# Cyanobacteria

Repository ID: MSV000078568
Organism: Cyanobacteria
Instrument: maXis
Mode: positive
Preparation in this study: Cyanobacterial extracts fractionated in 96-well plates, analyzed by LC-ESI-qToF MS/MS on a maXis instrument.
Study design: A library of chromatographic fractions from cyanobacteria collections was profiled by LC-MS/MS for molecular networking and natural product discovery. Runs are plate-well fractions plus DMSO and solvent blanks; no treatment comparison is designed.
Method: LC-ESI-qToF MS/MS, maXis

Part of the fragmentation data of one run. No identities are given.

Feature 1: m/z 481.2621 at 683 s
  481.261[999]
  441.295[213]
  395.128[57]
  479.295[47]
  256.273[39]
  479.209[39]
  479.360[38]
  151.037[35]
  166.090[35]
  445.432[35]
  188.103[35]
  479.253[35]
  221.143[34]
  287.149[33]
  479.492[33]
  228.273[32]
  242.288[32]
  463.506[32]
  478.304[32]
  179.147[31]
  232.126[31]
  284.293[30]

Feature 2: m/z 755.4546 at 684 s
  711.384[999]
  712.382[855]
  710.385[495]
  755.454[229]
  713.385[167]
  695.349[165]
  226.948[160]
  243.087[105]
  696.349[101]
  738.640[98]
  709.380[96]
  174.952[92]
  683.431[88]
  247.166[87]
  191.107[85]
  753.513[83]
  686.752[82]
  688.603[80]
  487.180[78]
  753.577[78]
  211.052[77]
  488.151[77]

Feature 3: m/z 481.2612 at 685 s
  481.261[999]
  441.299[85]
  479.525[76]
  291.235[63]
  133.086[58]
  450.234[58]
  160.995[56]
  343.977[52]
  479.233[51]
  123.117[49]
  479.370[48]
  442.287[47]
  442.329[46]
  196.022[44]
  478.316[44]
  153.945[43]
  213.119[43]
  348.019[43]
  372.167[43]
  439.400[43]
  478.246[43]
  121.026[42]

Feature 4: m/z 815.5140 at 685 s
  815.514[999]
  226.954[224]
  270.979[184]
  494.569[140]
  813.563[138]
  793.410[135]
  119.087[124]
  456.315[115]
  643.422[113]
  142.940[111]
  389.237[111]
  785.525[109]
  325.200[107]
  362.958[107]
  541.801[104]
  683.450[104]
  812.450[104]
  299.048[102]
  151.074[100]
  205.041[100]
  343.929[100]
  362.916[98]

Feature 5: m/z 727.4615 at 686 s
  727.459[999]
  226.952[159]
  685.433[139]
  724.465[130]
  498.242[92]
  657.365[92]
  184.880[90]
  357.156[90]
  455.323[90]
  725.444[90]
  325.263[87]
  702.847[85]
  591.516[83]
  524.830[81]
  724.931[81]
  148.943[80]
  283.314[80]
  129.066[78]
  402.301[78]
  410.248[78]
  325.170[76]
  666.571[76]

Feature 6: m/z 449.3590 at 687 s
  449.358[999]
  447.187[211]
  447.279[183]
  446.772[156]
  447.074[136]
  226.962[133]
  352.148[130]
  123.097[115]
  137.129[115]
  158.963[115]
  293.093[115]
  340.750[115]
  350.172[112]
  400.913[110]
  228.270[107]
  243.941[107]
  447.229[107]
  149.026[104]
  446.802[99]
  345.080[97]
  248.903[94]
  354.224[94]

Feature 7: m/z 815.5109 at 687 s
  815.515[999]
  566.890[113]
  561.371[96]
  813.494[92]
  813.657[90]
  325.064[88]
  487.386[80]
  745.448[78]
  366.180[77]
  660.807[77]
  202.994[75]
  812.626[75]
  283.190[74]
  485.411[72]
  613.342[72]
  813.581[72]
  756.494[70]
  392.315[69]
  473.141[69]
  158.961[67]
  362.930[67]
  484.328[67]

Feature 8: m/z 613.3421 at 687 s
  613.340[999]
  611.183[274]
  355.069[214]
  610.177[149]
  611.434[147]
  281.055[141]
  151.081[125]
  357.063[116]
  207.035[114]
  320.871[110]
  167.053[104]
  415.035[104]
  268.993[102]
  477.871[100]
  577.155[100]
  140.962[96]
  217.103[96]
  475.972[96]
  609.223[96]
  149.045[94]
  283.290[92]
  421.184[92]

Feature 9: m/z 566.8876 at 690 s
  226.951[999]
  362.926[701]
  158.964[494]
  294.937[451]
  430.918[301]
  363.924[274]
  547.531[228]
  546.521[223]
  565.335[201]
  563.887[156]
  254.285[150]
  548.564[150]
  262.254[148]
  284.252[148]
  105.069[142]
  519.445[140]
  479.230[137]
  90.992[134]
  463.283[134]
  520.566[134]
  290.278[129]
  389.199[129]

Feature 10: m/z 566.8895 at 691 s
  362.927[999]
  226.952[582]
  294.938[492]
  158.963[389]
  430.913[363]
  290.289[175]
  565.328[173]
  547.535[161]
  510.552[159]
  565.387[151]
  379.293[133]
  325.177[123]
  536.560[113]
  424.470[109]
  546.531[109]
  214.148[107]
  291.886[105]
  354.300[103]
  372.874[103]
  295.943[97]
  282.309[95]
  432.918[95]

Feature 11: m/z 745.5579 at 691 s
  709.380[999]
  745.561[291]
  710.374[105]
  226.947[89]
  743.563[54]
  158.960[41]

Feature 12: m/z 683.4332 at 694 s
  683.431[999]
  226.955[111]
  158.970[89]
  430.915[89]
  390.154[87]
  680.563[86]
  554.375[78]
  354.239[72]
  670.167[72]
  137.099[69]
  681.376[68]
  99.043[65]
  681.093[64]
  292.125[62]
  348.984[62]
  185.077[60]
  615.354[60]
  217.106[58]
  515.913[58]
  613.406[58]
  619.433[57]
  680.485[57]

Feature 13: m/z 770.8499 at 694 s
  226.952[999]
  498.898[657]
  362.925[356]
  566.885[356]
  430.915[316]
  634.877[263]
  770.858[206]
  158.964[195]
  702.864[164]
  767.733[140]
  380.259[133]
  119.154[130]
  227.122[121]
  304.972[121]
  458.761[119]
  169.123[116]
  301.205[114]
  392.284[114]
  433.204[114]
  767.525[114]
  129.985[112]
  413.010[112]

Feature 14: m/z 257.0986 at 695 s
  257.099[999]
  213.120[106]
  255.216[96]
  255.192[89]
  120.988[83]
  85.873[82]
  198.123[76]
  207.172[76]

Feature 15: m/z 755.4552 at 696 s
  711.381[999]
  712.388[579]
  710.387[519]
  755.461[370]
  226.948[150]
  695.359[106]
  753.406[84]
  461.323[83]
  586.481[79]
  751.544[78]
  287.142[76]
  436.279[76]
  696.355[76]
  752.523[70]
  694.372[68]
  711.548[67]
  122.103[66]
  389.199[66]
  584.306[66]
  374.141[62]
  752.940[62]
  346.227[60]

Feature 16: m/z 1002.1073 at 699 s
  494.562[999]
  495.569[413]
  226.951[188]
  362.922[121]
  497.543[112]
  702.850[102]
  465.250[83]
  496.574[83]
  566.876[83]
  798.877[78]
  726.152[77]
  524.838[75]
  301.150[74]
  508.538[74]
  954.324[74]
  303.111[71]
  363.935[71]
  464.465[71]
  732.694[71]
  323.034[69]
  967.960[68]
  409.276[65]

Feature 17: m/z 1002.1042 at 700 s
  494.563[999]
  495.568[554]
  226.951[200]
  496.569[119]
  430.913[116]
  498.898[115]
  702.856[88]
  173.129[81]
  311.934[73]
  590.339[73]
  893.251[73]
  367.211[71]
  997.697[71]
  123.090[69]
  349.144[68]
  407.888[68]
  831.539[68]
  955.738[68]
  508.524[66]
  338.105[65]
  360.242[65]
  362.921[65]

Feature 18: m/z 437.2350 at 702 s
  437.236[999]
  434.287[103]
  320.861[90]
  435.212[71]
  232.980[62]
  165.018[51]
  214.215[50]
  150.026[46]
  186.899[45]
  435.272[45]
  312.308[44]
  388.856[44]
  185.888[42]
  434.207[41]
  184.896[41]
  265.953[41]
  122.096[40]
  200.949[40]
  406.234[40]
  291.975[39]
  363.272[39]
  173.075[38]

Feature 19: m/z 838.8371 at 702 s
  226.952[999]
  566.885[377]
  702.859[238]
  362.929[210]
  430.910[190]
  265.961[187]
  294.936[159]
  771.491[113]
  770.853[107]
  836.644[98]
  174.084[95]
  634.874[95]
  233.228[92]
  295.974[80]
  567.890[80]
  703.857[80]
  173.086[79]
  498.900[79]
  431.942[77]
  489.876[75]
  771.567[75]
  381.293[72]

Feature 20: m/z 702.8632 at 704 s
  430.916[999]
  226.951[726]
  362.925[547]
  158.966[344]
  566.886[237]
  498.904[187]
  591.392[155]
  432.917[153]
  495.259[149]
  639.409[147]
  459.324[143]
  344.312[121]
  620.431[119]
  698.990[119]
  451.222[113]
  258.924[109]
  363.336[109]
  569.302[107]
  402.940[102]
  644.582[102]
  233.143[98]
  324.902[96]

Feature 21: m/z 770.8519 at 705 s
  226.951[999]
  566.891[553]
  498.899[360]
  430.914[290]
  362.930[283]
  634.875[255]
  431.924[196]
  499.907[179]
  702.581[159]
  347.258[141]
  717.923[141]
  723.378[136]
  703.844[126]
  635.152[121]
  701.396[121]
  108.077[119]
  768.638[117]
  682.455[114]
  700.790[112]
  226.182[109]
  268.173[109]
  311.289[109]

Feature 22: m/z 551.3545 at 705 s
  508.547[999]
  551.355[579]
  509.547[415]
  549.328[101]
  264.274[89]
  481.258[85]
  549.570[79]
  216.060[73]
  439.248[62]
  281.040[61]
  298.294[58]
  171.057[56]
  315.167[56]
  98.982[51]
  282.311[51]
  510.658[51]
  548.864[51]
  126.065[50]
  277.922[50]
  308.297[50]
  494.588[50]
  227.128[49]

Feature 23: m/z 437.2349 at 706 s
  437.237[999]
  346.724[54]
  434.288[50]
  189.002[45]
  270.284[43]
  236.984[42]
  434.199[41]
  434.771[41]
  322.141[40]
  371.274[40]
  388.850[40]
  129.088[39]
  300.981[37]
  351.125[33]
  381.405[33]
  142.055[33]
  367.185[33]
  122.094[32]
  283.206[32]
  321.884[32]
  369.034[32]
  367.063[31]

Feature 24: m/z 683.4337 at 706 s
  683.435[999]
  613.339[145]
  226.948[82]
  355.062[79]
  629.611[76]
  681.567[69]
  362.991[68]
  270.988[63]
  267.010[61]
  617.405[61]
  641.996[61]
  362.934[60]
  454.864[60]
  488.836[60]
  430.090[58]
  597.013[58]
  233.131[56]
  658.762[56]
  650.928[55]
  325.066[54]
  395.218[54]
  405.244[54]

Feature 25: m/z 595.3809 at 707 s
  595.383[999]
  184.888[143]
  525.286[141]
  430.918[103]
  558.571[96]
  254.295[86]
  593.311[81]
  593.377[81]
  526.290[79]
  155.070[76]
  243.932[76]
  226.955[74]
  575.458[74]
  392.039[71]
  455.217[71]
  558.869[71]
  592.440[71]
  555.439[70]
  578.614[70]
  216.230[68]
  303.146[68]
  409.192[68]

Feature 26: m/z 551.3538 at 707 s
  508.543[999]
  551.354[634]
  509.549[426]
  549.346[157]
  482.264[104]
  200.097[95]
  284.289[95]
  481.261[95]
  492.550[89]
  175.102[75]
  548.264[69]
  548.854[69]
  298.916[67]
  485.770[67]
  347.013[66]
  508.229[66]
  255.288[63]
  443.488[63]
  535.521[62]
  548.323[62]
  195.195[60]
  537.914[59]

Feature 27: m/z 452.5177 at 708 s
  452.517[999]
  228.266[114]
  226.259[63]
  259.126[51]
  127.144[50]
  385.282[49]
  450.264[49]
  229.273[48]
  292.867[48]
  366.138[48]
  184.890[45]
  256.305[45]
  394.214[43]
  149.028[42]
  271.319[41]
  205.118[39]
  277.100[39]
  379.212[39]
  242.287[37]
  280.293[37]
  305.156[37]
  383.160[37]

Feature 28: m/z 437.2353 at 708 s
  437.234[999]
  434.289[65]
  265.963[56]
  435.685[55]
  268.129[53]
  252.881[51]
  114.114[47]
  298.352[47]
  435.219[44]
  372.237[43]
  435.357[43]
  161.093[42]
  300.955[42]
  371.174[42]
  434.327[42]
  301.174[41]
  311.197[41]
  418.252[41]
  184.882[39]
  320.861[39]
  214.253[38]
  301.209[35]

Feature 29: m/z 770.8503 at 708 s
  226.951[999]
  498.901[330]
  566.884[265]
  362.926[259]
  430.914[208]
  634.867[168]
  158.967[151]
  768.502[116]
  294.937[107]
  192.002[105]
  702.849[95]
  265.959[91]
  311.294[77]
  82.920[73]
  237.175[73]
  495.579[73]
  249.110[70]
  228.946[69]
  767.762[69]
  728.515[67]
  159.971[66]
  499.891[66]

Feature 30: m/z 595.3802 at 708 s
  595.382[999]
  593.633[160]
  525.288[157]
  538.603[99]
  593.255[83]
  362.938[82]
  563.872[80]
  498.268[78]
  239.227[77]
  548.262[77]
  263.017[72]
  374.818[72]
  593.504[72]
  482.210[71]
  576.586[71]
  189.090[68]
  355.049[68]
  388.846[68]
  295.317[66]
  469.554[66]
  509.281[66]
  387.176[65]

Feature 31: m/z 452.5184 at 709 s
  452.518[999]
  242.286[65]
  362.923[64]
  141.130[56]
  393.211[56]
  449.199[56]
  316.161[52]
  282.326[50]
  450.250[50]
  408.943[49]
  229.257[48]
  309.231[48]
  413.265[47]
  450.685[47]
  200.233[45]
  255.286[44]
  386.980[42]
  436.496[42]
  174.077[41]
  294.193[41]
  371.160[38]

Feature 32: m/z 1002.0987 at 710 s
  494.565[999]
  495.567[362]
  226.950[274]
  496.562[218]
  497.576[135]
  294.945[132]
  460.921[110]
  401.268[106]
  998.675[104]
  702.856[102]
  815.589[95]
  457.829[91]
  981.278[91]
  998.636[91]
  309.991[88]
  867.805[88]
  209.148[86]
  717.470[86]
  938.840[86]
  293.136[84]
  431.037[84]
  480.551[84]

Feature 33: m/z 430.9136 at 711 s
  226.951[999]
  429.316[163]
  158.965[116]
  227.954[51]

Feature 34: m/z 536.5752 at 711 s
  536.578[999]
  284.293[81]
  533.457[59]
  492.549[54]
  494.539[50]
  533.563[50]
  270.316[44]
  479.292[44]
  395.219[42]
  466.524[40]
  509.549[40]
  199.069[39]
  365.179[39]
  431.914[39]
  468.297[39]
  161.025[37]
  254.281[37]
  534.333[36]
  534.484[36]
  126.034[34]
  250.255[33]
  268.958[33]

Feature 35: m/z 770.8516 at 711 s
  226.951[999]
  566.887[498]
  634.885[485]
  362.929[466]
  227.953[440]
  702.858[307]
  430.910[291]
  498.901[291]
  770.846[278]
  153.045[188]
  263.086[168]
  401.949[165]
  423.304[162]
  320.259[155]
  426.734[155]
  500.088[155]
  530.528[155]
  431.926[152]
  192.105[145]
  240.133[145]
  342.211[145]
  353.173[145]

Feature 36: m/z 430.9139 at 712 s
  226.951[999]
  158.963[261]
  429.314[248]
  429.162[169]
  362.927[148]
  429.247[103]
  429.277[88]
  415.262[86]
  321.234[81]
  227.947[79]
  333.125[79]
  428.216[79]
  364.243[77]
  277.093[76]
  293.207[74]
  194.151[70]
  209.148[69]
  276.100[69]
  286.114[69]
  133.083[67]
  222.141[67]
  428.283[65]

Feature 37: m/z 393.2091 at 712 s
  393.208[999]
  226.950[100]
  391.187[94]
  169.794[79]
  188.051[58]
  172.115[57]
  307.253[57]
  265.961[50]
  271.083[49]
  132.984[48]
  390.177[47]
  377.331[46]
  391.212[44]
  324.313[43]
  362.184[42]
  180.174[41]
  200.199[41]
  327.219[39]
  349.252[39]

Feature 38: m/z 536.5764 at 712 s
  536.577[999]
  265.963[114]
  284.292[97]
  520.557[87]
  270.313[71]
  534.348[69]
  534.566[69]
  493.557[67]
  226.949[66]
  492.564[59]
  520.594[59]
  501.000[58]
  492.506[56]
  129.985[53]
  163.059[51]
  200.946[47]
  283.273[46]
  364.395[46]
  289.142[45]
  295.198[45]
  98.093[45]
  216.936[45]

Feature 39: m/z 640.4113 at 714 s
  640.414[999]
  569.309[216]
  226.947[164]
  638.677[110]
  570.306[104]
  637.523[101]
  554.295[99]
  252.207[94]
  439.135[90]
  261.129[88]
  318.277[88]
  534.540[88]
  295.170[85]
  136.117[83]
  155.072[83]
  350.227[83]
  606.886[83]
  294.876[79]
  569.007[79]
  398.084[77]
  437.273[77]
  555.303[77]

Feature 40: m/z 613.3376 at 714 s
  613.340[999]
  611.344[124]
  609.684[112]
  226.951[101]
  120.990[97]
  185.039[95]
  610.673[95]
  611.664[95]
  204.980[94]
  305.278[88]
  528.273[86]
  405.172[81]
  311.928[79]
  532.541[76]
  169.102[74]
  122.090[72]
  270.975[72]
  222.078[70]
  323.106[70]
  611.416[70]
  406.828[68]
  453.320[68]

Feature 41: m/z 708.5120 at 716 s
  495.263[999]
  708.509[575]
  663.449[538]
  551.326[520]
  439.198[371]
  496.265[352]
  664.451[316]
  607.391[206]
  552.329[167]
  665.456[84]
  553.334[77]
  497.271[73]
  705.472[73]
  608.391[65]
  704.495[49]
  440.205[44]

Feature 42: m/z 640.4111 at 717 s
  640.407[999]
  638.367[171]
  569.316[169]
  570.318[146]
  638.599[125]
  553.296[121]
  226.946[114]
  336.942[114]
  129.990[108]
  259.115[108]
  215.086[106]
  265.954[106]
  607.360[106]
  221.974[102]
  199.096[99]
  470.925[95]
  504.992[95]
  296.213[91]
  356.342[91]
  637.378[91]
  200.959[89]
  283.289[89]

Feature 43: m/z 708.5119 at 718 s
  495.386[999]
  663.616[565]
  551.462[458]
  664.618[344]
  496.390[337]
  607.538[194]
  552.467[188]
  439.310[177]
  665.624[74]
  440.313[65]
  608.541[52]
  497.395[48]

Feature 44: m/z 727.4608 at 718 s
  685.605[999]
  686.607[573]
  687.611[134]

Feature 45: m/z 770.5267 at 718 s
  108.107[999]
  227.005[451]
  635.029[213]
  363.013[210]
  431.020[178]
  702.773[157]
  441.877[151]
  108.083[137]
  567.021[115]
  470.034[100]
  499.023[98]
  766.734[98]
  177.148[97]
  98.913[82]
  184.936[76]
  461.436[76]
  159.002[75]
  559.623[75]
  469.475[73]
  278.312[72]
  441.372[71]
  703.500[71]

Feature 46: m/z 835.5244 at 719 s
  173.120[999]
  227.006[388]
  174.124[164]
  431.021[131]
  567.023[122]
  635.033[101]
  685.607[87]
  703.032[76]
  702.813[72]
  704.023[63]
  771.675[56]
  433.033[54]
  686.614[51]
  832.451[48]
  833.805[48]
  730.754[44]
  473.395[44]
  786.771[44]
  176.179[43]
  250.206[42]
  272.239[41]
  594.177[41]

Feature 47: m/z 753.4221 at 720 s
  685.776[999]
  686.779[375]
  94.109[163]
  683.778[95]
  687.777[95]
  227.062[79]
  552.626[72]
  684.760[71]
  688.796[65]
  751.847[62]
  419.461[53]
  751.888[51]
  238.244[50]
  649.246[50]
  631.683[48]
  488.089[47]
  419.976[46]
  462.206[45]
  613.991[45]
  704.785[45]
  95.116[44]
  611.709[44]

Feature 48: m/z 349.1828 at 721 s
  347.341[999]
  347.316[380]
  213.215[313]
  217.762[293]
  135.069[273]
  153.167[273]
  161.135[273]
  174.141[246]
  233.264[246]

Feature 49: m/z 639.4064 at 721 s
  569.595[999]
  553.573[611]
  432.147[543]
  508.799[514]
  575.499[505]
  489.558[495]
  364.099[475]
  269.244[456]
  637.057[456]
  200.195[427]
  636.665[417]
  514.509[407]
  584.623[407]
  554.560[398]
  637.693[398]
  227.064[388]
  199.192[378]
  363.090[378]
  606.691[378]
  127.102[369]
  433.198[369]
  459.449[369]

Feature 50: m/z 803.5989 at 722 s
  227.006[999]
  136.144[720]
  363.014[422]
  567.024[398]
  431.018[354]
  159.005[334]
  137.139[318]
  499.023[302]
  801.693[271]
  800.674[263]
  801.827[263]
  108.110[255]
  139.138[247]
  792.702[211]
  685.586[191]
  243.240[187]
  311.264[187]
  138.146[183]
  141.138[183]
  257.028[179]
  635.048[179]
  415.077[175]

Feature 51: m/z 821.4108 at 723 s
  685.605[999]
  686.607[595]
  687.606[197]
  162.167[187]
  160.151[109]
  227.004[106]
  134.927[76]
  817.718[75]
  486.931[72]
  387.327[69]
  759.086[68]
  164.182[64]
  685.711[62]
  163.156[59]
  156.178[57]
  158.998[57]
  155.150[55]
  485.969[55]
  158.193[53]
  551.105[52]
  160.209[51]
  163.176[51]

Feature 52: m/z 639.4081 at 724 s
  569.449[999]
  305.072[899]
  130.021[832]
  440.172[799]
  297.142[782]
  635.837[766]
  636.651[766]
  327.211[749]
  363.012[732]
  637.613[732]
  637.728[732]
  266.023[716]
  375.313[716]
  621.806[716]
  156.122[699]
  570.458[699]
  227.006[682]
  234.001[682]
  272.266[682]
  334.947[682]
  433.026[682]
  636.613[682]

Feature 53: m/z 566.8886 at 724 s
  227.006[999]
  363.015[784]
  159.001[564]
  431.016[363]
  228.008[173]
  564.744[171]
  432.026[133]
  564.779[133]
  296.357[108]
  518.391[108]
  160.006[103]
  192.149[101]
  297.780[98]
  493.684[98]
  521.723[98]
  564.647[98]
  329.256[96]
  423.351[96]
  215.182[94]
  480.658[94]
  534.964[94]
  295.015[89]

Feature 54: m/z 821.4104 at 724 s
  685.604[999]
  686.610[544]
  295.015[141]
  687.610[141]
  363.013[127]
  227.009[116]
  818.836[108]
  485.908[86]
  490.849[84]
  818.723[82]
  155.151[81]
  666.747[81]
  691.082[81]
  554.406[79]
  654.539[78]
  156.174[76]
  295.898[75]
  295.747[73]
  159.131[71]
  262.934[70]
  492.403[68]
  819.672[68]

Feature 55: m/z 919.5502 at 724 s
  257.163[999]
  261.195[200]
  258.166[93]
  901.776[67]
  255.180[66]
  256.252[64]
  259.176[63]
  253.128[57]
  832.758[57]
  259.144[52]
  685.589[51]
  260.292[49]
  227.006[48]
  322.797[48]
  552.472[46]
  902.780[46]
  375.027[43]
  607.529[43]
  516.025[42]
  703.027[42]
  244.011[41]

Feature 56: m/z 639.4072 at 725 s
  227.012[999]
  569.455[960]
  636.682[885]
  593.849[771]
  365.174[696]
  570.451[696]
  152.194[645]
  403.987[619]
  271.213[607]
  635.832[594]
  99.068[582]
  159.002[582]
  595.650[582]
  636.565[582]
  291.337[556]
  215.138[543]
  311.369[531]
  521.718[531]
  601.547[531]
  621.532[531]
  183.087[518]
  200.147[518]

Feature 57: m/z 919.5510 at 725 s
  257.163[999]
  258.166[265]
  261.194[211]
  259.143[149]
  227.005[118]
  266.028[84]
  259.177[74]
  441.402[70]
  917.870[64]
  787.767[59]
  685.601[57]
  703.040[57]
  257.204[56]
  431.017[55]
  261.151[52]
  381.181[52]
  237.096[51]
  257.230[50]
  671.107[49]
  317.238[47]
  429.038[47]
  445.433[47]

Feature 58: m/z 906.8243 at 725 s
  227.008[999]
  245.159[481]
  903.785[292]
  431.024[229]
  771.052[223]
  703.049[199]
  363.012[195]
  904.797[195]
  499.028[177]
  228.016[171]
  494.690[169]
  576.408[158]
  575.391[154]
  247.164[150]
  159.008[146]
  903.856[144]
  243.187[142]
  902.749[128]
  635.033[112]
  636.059[108]
  243.143[106]
  459.323[104]

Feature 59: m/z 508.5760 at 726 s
  155.106[999]
  441.407[954]
  441.890[727]
  88.098[658]
  441.266[658]
  506.694[647]
  227.017[636]
  351.329[602]
  506.535[556]
  462.494[522]
  464.367[522]
  505.414[511]
  493.702[500]
  305.041[488]
  497.437[488]
  195.185[465]
  199.143[465]
  506.447[465]
  95.106[454]
  228.287[454]
  347.311[454]
  371.263[454]

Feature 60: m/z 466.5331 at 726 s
  466.532[999]
  463.778[109]
  463.286[84]
  464.513[56]
  265.960[55]
  226.954[50]
  129.986[47]
  242.278[44]
  464.299[43]
  430.915[36]
  158.964[33]
  330.807[29]
  379.138[28]
  464.168[28]
  463.865[27]
  161.017[26]
  463.171[26]
  327.885[25]
  283.169[25]
  214.253[24]
  257.264[24]
  362.926[24]
